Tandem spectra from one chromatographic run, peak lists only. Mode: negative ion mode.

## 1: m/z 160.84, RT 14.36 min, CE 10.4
s (above 33% of base peak): 160.83
m (8-33%): 118.03,142.99,143.84,161.16
w (below 8%): 115.02

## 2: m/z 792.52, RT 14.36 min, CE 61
s (above 33% of base peak): 255.22,279.23,281.24
m (8-33%): 168.04,280.23
w (below 8%): 224.06,256.20,256.23,282.25,283.26

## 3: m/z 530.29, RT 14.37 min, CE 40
s (above 33% of base peak): 255.23
m (8-33%): 224.06,256.23
w (below 8%): 152.99,168.04,225.07,242.07,243.08,256.18

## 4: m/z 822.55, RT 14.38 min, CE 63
s (above 33% of base peak): 168.04,279.22,281.24,283.25
m (8-33%): 255.22,280.23,282.25,284.26,303.22
w (below 8%): 169.04,188.99,224.02,224.06,245.13,247.03,256.23,257.23,259.24,285.24,285.26,298.00,309.24,309.27,342.98,345.93,447.97,508.96,772.63

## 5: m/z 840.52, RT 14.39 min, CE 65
s (above 33% of base peak): 168.04,255.23,303.23
m (8-33%): 224.06,256.22,279.22,281.24,283.25,305.24,329.24
w (below 8%): 128.99,142.99,152.97,152.99,191.17,205.19,225.07,259.24,269.24,280.22,282.23,283.21,285.25,304.22,331.26,439.00,489.98,514.92

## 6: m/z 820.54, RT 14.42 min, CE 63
s (above 33% of base peak): 168.04,279.23,281.24,283.26
m (8-33%): 255.23,280.23,282.24,284.26,305.24,307.25
w (below 8%): 169.02,169.04,201.55,224.06,256.23,257.23,280.18,281.19,284.24,285.26,305.21,306.24

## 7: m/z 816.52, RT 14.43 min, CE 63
s (above 33% of base peak): 168.04,255.23,279.22,303.22,305.24
m (8-33%): 224.06,256.23,280.23,281.24,283.25,304.23,306.24
w (below 8%): 112.98,130.64,152.97,152.99,169.03,169.04,217.19,231.12,259.23,280.21,281.20,282.23,283.21,307.25

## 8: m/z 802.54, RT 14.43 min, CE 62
s (above 33% of base peak): 255.22,279.23,281.24
m (8-33%): 168.04,280.23
w (below 8%): 152.99,169.04,204.98,224.06,256.23,279.27,280.20,282.18,282.24,285.01,303.21,303.23,305.23,328.96,333.98,424.98,438.97,458.98,466.96,486.97,502.96,565.00,586.97

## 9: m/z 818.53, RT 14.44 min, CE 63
s (above 33% of base peak): 168.04,279.22
m (8-33%): 255.22,280.23,281.24,283.25,305.24
w (below 8%): 152.99,224.06,256.23,282.25,284.26,303.22,306.18,306.24,307.26

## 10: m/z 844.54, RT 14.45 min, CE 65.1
s (above 33% of base peak): 168.04,283.26,303.22,305.24
m (8-33%): 224.06,281.24,284.26,304.23
w (below 8%): 152.99,225.05,231.20,255.23,256.22,259.24,279.20,279.23,281.20,285.22,304.17,304.21,305.19,306.24,307.25,331.26,368.97,508.33,558.96,797.65

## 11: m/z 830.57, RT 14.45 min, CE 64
s (above 33% of base peak): 168.04,279.22,283.25
m (8-33%): 280.23,281.21,281.24,284.26,305.24
w (below 8%): 152.99,169.04,224.03,224.06,238.99,255.22,266.97,272.00,282.21,282.24,285.27,303.22,307.23,307.25,404.94,428.98,494.35,536.97,566.94,772.62

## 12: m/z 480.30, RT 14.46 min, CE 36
s (above 33% of base peak): 255.23,256.23
m (8-33%): 168.04
w (below 8%): 110.20,224.05,224.06,230.98,248.98,252.97,278.98,283.04,283.25,290.97,290.98,294.97,301.01,316.95,316.97,316.99,330.99,339.99,340.96,355.98,357.97,390.98,410.96,422.99,440.97

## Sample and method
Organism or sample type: Homo sapiens
Instrument: Agilent 6550 QTOF
Preparation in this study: Chloroform-methanol (2:1) extraction split into aqueous and organic fractions, reconstituted in methanol-water with reserpine internal standard; HILIC and RPLC on Agilent 6550 Q-TOF, positive and negative ionization.
Sample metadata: material: follicular fluid; method: RPLC negative mode; fertility status: Control; sample source: Follicular fluid
Study: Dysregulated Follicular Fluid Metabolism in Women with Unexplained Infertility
